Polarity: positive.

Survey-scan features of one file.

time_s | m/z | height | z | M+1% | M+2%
968 | 782.562 | 5.6e1 | - | - | -
968 | 144.980 | 4.5e1 | - | - | -
968 | 841.550 | 4.4e1 | - | - | -
968 | 807.513 | 3.7e1 | - | - | -
968 | 771.430 | 5.6e1 | - | - | -
968 | 712.454 | 5.4e1 | - | - | -
968 | 381.252 | 4.8e1 | - | - | -
969 | 106.907 | 1.0e2 | - | - | -
969 | 737.417 | 6.6e1 | - | - | -
969 | 714.467 | 5.1e1 | - | - | -
969 | 615.416 | 4.9e1 | - | - | -
969 | 519.405 | 3.9e1 | - | - | -
969 | 783.480 | 3.8e1 | - | - | -
969 | 721.453 | 5.8e1 | - | - | -
969 | 410.387 | 4.2e1 | - | - | -
969 | 833.450 | 3.9e1 | - | - | -
970 | 391.287 | 5.1e1 | - | - | -
970 | 653.294 | 7.2e1 | - | - | -
970 | 617.423 | 6.8e1 | 1 | 49 | -
970 | 229.142 | 4.7e1 | - | - | -
970 | 451.279 | 3.7e1 | - | - | -
971 | 409.382 | 1.1e2 | - | - | -
971 | 754.515 | 8.5e1 | - | - | -
971 | 599.410 | 6.4e1 | - | - | -
971 | 317.207 | 5.2e1 | - | - | -
971 | 316.201 | 3.7e1 | - | - | -
971 | 451.289 | 3.5e1 | - | - | -
971 | 601.423 | 1.2e2 | 1 | 47 | -
971 | 584.418 | 6.7e1 | - | - | -
971 | 383.254 | 4.3e1 | 1 | 30 | -
971 | 142.096 | 3.9e1 | - | - | -
971 | 367.256 | 3.6e1 | - | - | -
972 | 601.432 | 9.1e1 | 1 | 59 | -
972 | 817.503 | 6.3e1 | - | - | -
972 | 674.438 | 5.9e1 | - | - | -
972 | 144.984 | 5.5e1 | - | - | -
972 | 567.417 | 5.2e1 | - | - | -
972 | 818.526 | 4.6e1 | 1 | 49 | -
972 | 672.425 | 4.5e1 | 1 | 57 | -
972 | 581.400 | 4.4e1 | - | - | -
972 | 785.482 | 4.1e1 | - | - | -
972 | 832.510 | 3.7e1 | - | - | -
972 | 755.511 | 5.5e1 | - | - | -
972 | 391.274 | 4.6e1 | - | - | -
972 | 410.381 | 3.8e1 | - | - | -
973 | 413.377 | 6.8e1 | - | - | -
974 | 738.552 | 6.2e1 | - | - | -
974 | 108.907 | 1.0e2 | - | - | -
974 | 102.079 | 6.2e1 | - | - | -
974 | 717.573 | 5.8e1 | - | - | -
975 | 554.516 | 7.8e1 | - | - | -
976 | 595.257 | 1.1e2 | - | - | -
976 | 721.272 | 7.4e1 | - | - | -
976 | 1251.533 | 7.1e1 | 1 | 73 | -
976 | 661.273 | 6.1e1 | - | - | -
976 | 745.282 | 4.6e1 | - | - | -
976 | 733.271 | 4.2e1 | - | - | -
977 | 702.286 | 1.2e2 | - | - | -
977 | 677.268 | 9.8e1 | - | - | -
977 | 643.287 | 9.6e1 | - | - | -
977 | 707.288 | 8.1e1 | - | - | -
977 | 581.249 | 6.1e1 | - | - | -
977 | 644.275 | 4.1e1 | - | - | -
977 | 319.639 | 3.7e1 | - | - | -
977 | 659.285 | 1.0e2 | - | - | -
977 | 257.129 | 7.0e1 | - | - | -
977 | 283.144 | 5.7e1 | - | - | -
977 | 273.127 | 5.4e1 | - | - | -
977 | 740.288 | 5.4e1 | - | - | -
977 | 1295.564 | 5.0e1 | - | - | -
978 | 1261.562 | 1.3e2 | - | - | -
978 | 669.282 | 1.2e2 | 1 | 62 | -
978 | 1279.566 | 1.1e2 | 1 | 62 | 37
978 | 717.278 | 1.1e2 | 1 | 50 | -
978 | 605.474 | 9.1e1 | - | - | -
978 | 1227.551 | 8.5e1 | 1 | 108 | -
978 | 728.296 | 8.1e1 | - | - | -
978 | 730.299 | 6.4e1 | - | - | -
978 | 735.292 | 4.6e1 | 1 | 53 | -
978 | 676.302 | 4.2e1 | - | - | -
978 | 710.294 | 1.2e2 | - | - | -
978 | 688.279 | 1.0e2 | - | - | -
978 | 711.277 | 9.4e1 | - | - | -
978 | 729.287 | 8.9e1 | - | - | -
978 | 389.133 | 8.6e1 | - | - | -
978 | 612.957 | 7.5e1 | 2 | 109 | -
978 | 693.286 | 7.1e1 | - | - | -
978 | 749.170 | 5.3e1 | - | - | -
978 | 1211.565 | 4.7e1 | - | - | -
978 | 1277.562 | 4.5e1 | - | - | -
979 | 1245.567 | 1.4e2 | 1 | 73 | -
979 | 662.296 | 1.3e2 | 1 | 66 | -
979 | 714.302 | 1.3e2 | - | - | -
979 | 611.372 | 1.2e2 | - | - | -
979 | 626.282 | 6.9e1 | - | - | -
979 | 1263.553 | 6.6e1 | - | - | -
979 | 700.274 | 5.8e1 | - | - | -
979 | 1244.554 | 5.5e1 | - | - | -
979 | 613.950 | 5.2e1 | 2 | 116 | -
979 | 1243.560 | 4.4e1 | - | - | -
979 | 328.139 | 3.9e1 | - | - | -
979 | 763.181 | 3.6e1 | - | - | -
979 | 1262.566 | 9.8e1 | - | - | -
979 | 650.299 | 6.7e1 | - | - | -
979 | 727.291 | 6.2e1 | - | - | -
979 | 726.303 | 5.3e1 | - | - | -
979 | 1319.515 | 4.6e1 | - | - | -
979 | 1264.591 | 4.2e1 | - | - | -
979 | 737.288 | 4.1e1 | - | - | -
979 | 708.294 | 3.8e1 | - | - | -
980 | 1230.574 | 1.6e2 | 1 | 44 | -
980 | 741.285 | 1.1e2 | - | - | -
980 | 745.269 | 7.8e1 | - | - | -
980 | 744.289 | 6.5e1 | - | - | -
980 | 749.180 | 6.4e1 | - | - | -
980 | 1321.492 | 4.4e1 | - | - | -
980 | 751.287 | 3.6e1 | - | - | -
980 | 666.323 | 1.4e2 | - | - | -
980 | 699.285 | 1.2e2 | 1 | 63 | -
980 | 596.250 | 6.5e1 | - | - | -
980 | 723.288 | 5.5e1 | - | - | -
980 | 740.300 | 4.2e1 | - | - | -
981 | 595.259 | 9.8e1 | - | - | -
981 | 703.284 | 9.7e1 | - | - | -
981 | 706.280 | 7.6e1 | - | - | -
981 | 557.416 | 5.2e1 | - | - | -
982 | 727.267 | 3.5e1 | - | - | -
982 | 307.227 | 1.2e2 | - | - | -
982 | 1017.453 | 6.6e1 | 1 | 46 | -
982 | 832.634 | 6.5e1 | - | - | -
982 | 1015.453 | 4.5e1 | - | - | -
982 | 833.648 | 3.5e1 | - | - | -
983 | 335.259 | 1.4e2 | 1 | 21 | -
983 | 501.357 | 9.1e1 | - | - | -
983 | 954.614 | 6.7e1 | 1 | 57 | -
983 | 952.600 | 4.8e1 | 1 | 60 | -
983 | 780.554 | 1.3e2 | - | - | -
983 | 820.468 | 7.6e1 | 1 | 51 | -
983 | 554.515 | 5.1e1 | - | - | -
983 | 103.957 | 4.8e1 | - | - | -
983 | 747.509 | 4.4e1 | - | - | -
983 | 894.501 | 3.5e1 | - | - | -
983 | 793.564 | 3.5e1 | 1 | 50 | -
984 | 541.387 | 1.2e2 | 1 | 40 | 26
984 | 905.487 | 9.0e1 | - | - | -
984 | 788.614 | 7.1e1 | - | - | -
984 | 865.456 | 5.6e1 | - | - | -
984 | 554.520 | 5.3e1 | 1 | 46 | -
984 | 717.574 | 4.9e1 | - | - | -
984 | 789.607 | 3.8e1 | - | - | -
984 | 461.324 | 9.0e1 | - | - | -
984 | 826.567 | 6.3e1 | - | - | -
984 | 901.540 | 6.2e1 | - | - | -
984 | 825.421 | 6.1e1 | - | - | -
985 | 860.494 | 9.0e1 | 1 | 57 | -
985 | 859.439 | 3.4e1 | - | - | -
985 | 507.400 | 3.4e1 | - | - | -
985 | 744.585 | 8.7e1 | 1 | 50 | -
985 | 589.478 | 4.3e1 | - | - | -
986 | 964.616 | 7.9e1 | - | - | -
986 | 749.526 | 5.3e1 | - | - | -
986 | 969.569 | 5.0e1 | 1 | 88 | -
987 | 610.567 | 5.3e1 | - | - | -
987 | 177.054 | 3.6e1 | - | - | -
987 | 701.560 | 3.9e1 | - | - | -
988 | 673.280 | 8.2e1 | 1 | 58 | -
988 | 188.959 | 4.0e1 | - | - | -
989 | 700.560 | 8.4e1 | - | - | -
989 | 656.528 | 7.9e1 | - | - | -
991 | 580.263 | 5.4e1 | - | - | -
993 | 613.481 | 9.3e1 | 1 | 48 | -
993 | 346.248 | 7.7e1 | - | - | -
993 | 568.473 | 5.3e1 | - | - | -
993 | 583.430 | 4.5e1 | - | - | -
993 | 716.559 | 4.3e1 | - | - | -
993 | 437.149 | 5.2e1 | - | - | -
994 | 762.518 | 6.5e1 | 1 | 59 | -
995 | 106.907 | 1.0e2 | - | - | -
995 | 190.959 | 3.8e1 | - | - | -
996 | 435.150 | 6.8e1 | - | - | -
996 | 445.306 | 4.0e1 | - | - | -
997 | 814.564 | 6.3e1 | - | - | -
998 | 142.098 | 4.9e1 | - | - | -
998 | 108.907 | 8.9e1 | - | - | -
999 | 377.218 | 1.3e2 | 1 | 26 | 9
999 | 750.517 | 1.5e2 | 1 | 50 | -
999 | 571.434 | 1.2e2 | 1 | 44 | -
1000 | 167.033 | 1.2e2 | - | - | -
1000 | 261.147 | 6.4e1 | - | - | -
1000 | 755.470 | 4.8e1 | - | - | -
1000 | 413.270 | 4.8e1 | - | - | -
1001 | 840.586 | 5.5e1 | - | - | -
1002 | 259.188 | 9.1e1 | - | - | -
1002 | 129.054 | 7.1e1 | - | - | -
1002 | 144.983 | 6.1e1 | - | - | -
1002 | 637.283 | 4.6e1 | - | - | -
1006 | 609.298 | 8.4e1 | - | - | -
1013 | 759.442 | 3.4e1 | - | - | -
1013 | 559.434 | 1.3e2 | - | - | -
1013 | 651.287 | 3.7e1 | - | - | -
1015 | 610.187 | 7.3e1 | - | - | -
1015 | 612.188 | 3.9e1 | - | - | -
1015 | 759.419 | 3.5e1 | - | - | -
1016 | 698.445 | 1.5e2 | 1 | 60 | -
1016 | 658.417 | 1.0e2 | - | - | -
1016 | 760.446 | 6.5e1 | - | - | -
1016 | 501.355 | 1.2e2 | 1 | 32 | -
1016 | 685.439 | 4.8e1 | - | - | -
1016 | 811.540 | 3.6e1 | - | - | -
1017 | 461.323 | 1.2e2 | - | - | -
1017 | 831.567 | 1.1e2 | 1 | 53 | 23
1017 | 747.505 | 1.1e2 | 1 | 45 | 14
1017 | 778.549 | 9.9e1 | 1 | 49 | -
1017 | 233.190 | 6.5e1 | - | - | -
1017 | 503.369 | 3.8e1 | - | - | -
1018 | 729.490 | 1.2e2 | 1 | 42 | -
1018 | 834.567 | 1.2e2 | - | - | -
1018 | 778.538 | 1.1e2 | 1 | 45 | -
1018 | 926.587 | 6.8e1 | - | - | -
1018 | 337.269 | 6.7e1 | - | - | -
1018 | 832.585 | 5.2e1 | - | - | -
1018 | 305.210 | 3.8e1 | - | - | -
1018 | 848.587 | 1.4e2 | - | - | -
1018 | 847.565 | 1.1e2 | - | - | -
1018 | 469.280 | 3.8e1 | - | - | -
1018 | 353.261 | 3.5e1 | - | - | -
1019 | 826.549 | 1.0e2 | 1 | 47 | -
1019 | 515.370 | 7.5e1 | - | - | -
1019 | 555.403 | 3.6e1 | - | - | -
1019 | 779.556 | 5.3e1 | - | - | -
1019 | 589.467 | 3.8e1 | - | - | -
1020 | 1084.840 | 1.0e2 | 1 | 69 | -
1020 | 583.433 | 6.5e1 | - | - | -
1020 | 475.343 | 5.9e1 | 1 | 25 | -
1020 | 794.568 | 5.7e1 | - | - | -
1020 | 595.441 | 3.5e1 | - | - | -
1020 | 789.544 | 8.4e1 | - | - | -
1020 | 821.537 | 3.9e1 | - | - | -
1020 | 462.330 | 3.6e1 | - | - | -
1021 | 541.388 | 1.4e2 | 1 | 40 | -
1021 | 810.535 | 8.4e1 | - | - | -
1021 | 321.313 | 5.3e1 | - | - | -
1021 | 340.350 | 1.2e2 | - | - | -
1021 | 605.374 | 4.5e1 | - | - | -
1021 | 808.558 | 3.7e1 | - | - | -
1022 | 698.448 | 1.6e2 | - | - | -
1022 | 767.540 | 8.5e1 | - | - | -
1022 | 720.419 | 7.2e1 | 1 | 44 | -
1022 | 760.445 | 7.2e1 | 1 | 43 | -
1022 | 787.467 | 6.4e1 | - | - | -
1022 | 703.416 | 6.3e1 | - | - | -
1022 | 605.363 | 5.0e1 | - | - | -
1022 | 659.412 | 3.9e1 | - | - | -
1022 | 190.961 | 3.5e1 | - | - | -
1022 | 744.447 | 3.4e1 | - | - | -
1022 | 952.601 | 1.2e2 | 1 | 54 | -
1022 | 609.303 | 6.7e1 | - | - | -
1022 | 663.393 | 4.3e1 | - | - | -
1022 | 502.362 | 4.3e1 | - | - | -
1022 | 800.483 | 4.3e1 | - | - | -
1022 | 536.168 | 3.7e1 | - | - | -
1022 | 732.457 | 3.5e1 | 1 | 64 | -
1023 | 606.283 | 1.4e2 | - | - | -
1023 | 658.418 | 8.5e1 | - | - | -
1023 | 610.188 | 6.3e1 | 1 | 56 | -
1023 | 569.434 | 4.9e1 | - | - | -
1023 | 611.183 | 4.3e1 | - | - | -
1023 | 606.289 | 1.4e2 | - | - | -
1023 | 699.458 | 4.5e1 | - | - | -
1025 | 103.957 | 5.0e1 | - | - | -
1026 | 190.957 | 3.7e1 | - | - | -
1026 | 188.961 | 3.6e1 | - | - | -
1026 | 517.296 | 1.5e2 | 1 | 40 | 95
1027 | 957.612 | 6.0e1 | - | - | -
1027 | 929.585 | 5.9e1 | - | - | -
1028 | 960.574 | 1.3e2 | - | - | -
1028 | 609.292 | 5.1e1 | - | - | -
1028 | 529.390 | 6.9e1 | - | - | -
1028 | 371.312 | 6.2e1 | 1 | 39 | -
1028 | 142.096 | 5.7e1 | - | - | -
1028 | 792.567 | 5.1e1 | - | - | -
1028 | 982.654 | 4.4e1 | 1 | 73 | -
1029 | 928.578 | 1.1e2 | - | - | -
1029 | 853.418 | 8.0e1 | - | - | -
1029 | 1045.495 | 7.8e1 | - | - | -
1029 | 855.416 | 5.6e1 | - | - | -
1029 | 596.476 | 5.4e1 | 1 | 36 | -
1029 | 933.545 | 4.1e1 | - | - | -
1029 | 354.331 | 3.5e1 | - | - | -
1029 | 419.313 | 1.2e2 | 1 | 32 | -
1029 | 391.281 | 1.1e2 | 1 | 35 | -
1029 | 975.543 | 1.1e2 | 1 | 66 | -
1029 | 111.117 | 8.9e1 | 1 | 14 | -
1029 | 102.074 | 8.5e1 | - | - | -
1029 | 429.365 | 6.9e1 | - | - | -
1029 | 621.273 | 5.2e1 | 1 | 56 | -
1029 | 854.398 | 4.3e1 | - | - | -
1029 | 324.319 | 3.6e1 | - | - | -
1030 | 267.267 | 7.4e1 | - | - | -
1030 | 1043.485 | 7.0e1 | - | - | -
1030 | 149.023 | 4.6e1 | - | - | -
1030 | 849.521 | 4.6e1 | - | - | -
1030 | 109.102 | 4.5e1 | - | - | -
1030 | 980.636 | 6.2e1 | 1 | 54 | -
1030 | 961.569 | 5.4e1 | - | - | -
1030 | 1046.485 | 4.4e1 | 1 | 44 | -
1030 | 893.501 | 3.5e1 | - | - | -
1031 | 595.472 | 1.1e2 | - | - | -
1032 | 142.097 | 4.7e1 | - | - | -
1033 | 489.352 | 6.8e1 | - | - | -
1033 | 587.457 | 6.0e1 | - | - | -
1033 | 182.190 | 4.4e1 | - | - | -
1034 | 391.285 | 5.7e1 | - | - | -
1034 | 190.957 | 4.9e1 | - | - | -
1035 | 975.539 | 8.1e1 | - | - | -
1035 | 933.524 | 3.8e1 | - | - | -
1035 | 337.271 | 3.5e1 | - | - | -
1035 | 849.505 | 4.9e1 | - | - | -
1035 | 771.579 | 3.5e1 | - | - | -
1036 | 419.317 | 4.5e1 | 1 | 38 | -
1036 | 188.958 | 4.4e1 | - | - | -
1036 | 569.421 | 9.0e1 | - | - | -
1036 | 530.391 | 3.5e1 | - | - | -
1037 | 327.252 | 6.0e1 | - | - | -
1037 | 1044.488 | 3.8e1 | - | - | -
1038 | 928.568 | 1.3e2 | - | - | -
1038 | 888.528 | 8.5e1 | - | - | -
1038 | 606.286 | 7.8e1 | - | - | -
1039 | 236.965 | 4.4e1 | - | - | -
1040 | 888.537 | 8.9e1 | - | - | -
1041 | 764.540 | 8.5e1 | - | - | -
1041 | 102.083 | 7.1e1 | - | - | -
1041 | 188.957 | 4.2e1 | - | - | -
1042 | 108.907 | 9.8e1 | - | - | -
1042 | 663.450 | 5.9e1 | 1 | 60 | -
1043 | 106.907 | 9.9e1 | - | - | -
1043 | 848.506 | 9.1e1 | 1 | 45 | -
1043 | 763.524 | 5.4e1 | - | - | -
1043 | 765.533 | 3.9e1 | - | - | -
1044 | 956.624 | 7.9e1 | - | - | -
1044 | 142.096 | 4.2e1 | - | - | -
1044 | 236.960 | 4.1e1 | - | - | -
1046 | 658.421 | 4.3e1 | - | - | -
1046 | 569.445 | 1.3e2 | - | - | -
1046 | 855.421 | 9.8e1 | 1 | 44 | 103
1046 | 698.452 | 9.0e1 | 1 | 44 | -
1046 | 740.507 | 7.5e1 | - | - | -
1046 | 700.466 | 6.5e1 | 1 | 43 | -
1046 | 543.406 | 4.6e1 | - | - | -
1046 | 762.453 | 4.1e1 | - | - | -
1046 | 188.958 | 3.6e1 | - | - | -
1047 | 787.470 | 9.9e1 | 1 | 55 | -
1047 | 848.491 | 6.0e1 | - | - | -
1047 | 658.411 | 4.0e1 | - | - | -
1047 | 236.965 | 3.8e1 | - | - | -
1047 | 608.302 | 7.9e1 | - | - | -
1047 | 307.222 | 4.1e1 | - | - | -
1047 | 728.590 | 3.5e1 | 1 | 44 | -
1048 | 570.444 | 6.0e1 | - | - | -
1049 | 337.270 | 5.9e1 | - | - | -
1049 | 633.398 | 5.6e1 | - | - | -
1049 | 820.594 | 1.6e2 | 1 | 57 | -
1049 | 859.597 | 5.1e1 | - | - | -
1049 | 651.408 | 4.5e1 | - | - | -
1049 | 188.959 | 3.4e1 | - | - | -
1050 | 818.580 | 1.3e2 | 1 | 49 | -
1050 | 726.480 | 1.3e2 | - | - | -
1050 | 489.358 | 1.2e2 | 1 | 46 | -
1050 | 775.529 | 5.9e1 | - | - | -
1050 | 713.459 | 4.6e1 | 1 | 60 | -
1050 | 806.575 | 4.1e1 | 1 | 63 | -
1050 | 702.442 | 3.5e1 | - | - | -
1050 | 529.387 | 1.4e2 | 1 | 37 | 18
1050 | 691.421 | 5.1e1 | - | - | -
1050 | 673.436 | 4.9e1 | - | - | -
1050 | 687.450 | 4.7e1 | - | - | -
1050 | 731.453 | 4.5e1 | - | - | -
1050 | 713.471 | 3.5e1 | - | - | -
1051 | 814.493 | 9.6e1 | - | - | -
1051 | 748.449 | 9.3e1 | - | - | -
1051 | 686.455 | 8.9e1 | 1 | 43 | -
1051 | 608.294 | 7.8e1 | 1 | 33 | -
1051 | 788.476 | 6.7e1 | 1 | 64 | -
1051 | 828.514 | 4.3e1 | - | - | -
1052 | 889.532 | 3.7e1 | - | - | -
1052 | 102.071 | 4.8e1 | - | - | -
1052 | 727.491 | 3.5e1 | - | - | -
1053 | 102.074 | 4.8e1 | - | - | -
1053 | 929.570 | 4.4e1 | - | - | -
1053 | 236.965 | 3.8e1 | - | - | -
1053 | 587.472 | 4.6e1 | - | - | -
1053 | 391.287 | 4.0e1 | - | - | -
1054 | 190.961 | 3.8e1 | - | - | -
1054 | 848.493 | 6.1e1 | - | - | -
1054 | 391.281 | 3.6e1 | - | - | -
1055 | 182.189 | 9.3e1 | - | - | -
1055 | 849.516 | 3.4e1 | - | - | -
1056 | 144.982 | 1.4e2 | - | - | -
1056 | 103.957 | 8.6e1 | - | - | -
1056 | 105.957 | 4.5e1 | - | - | -
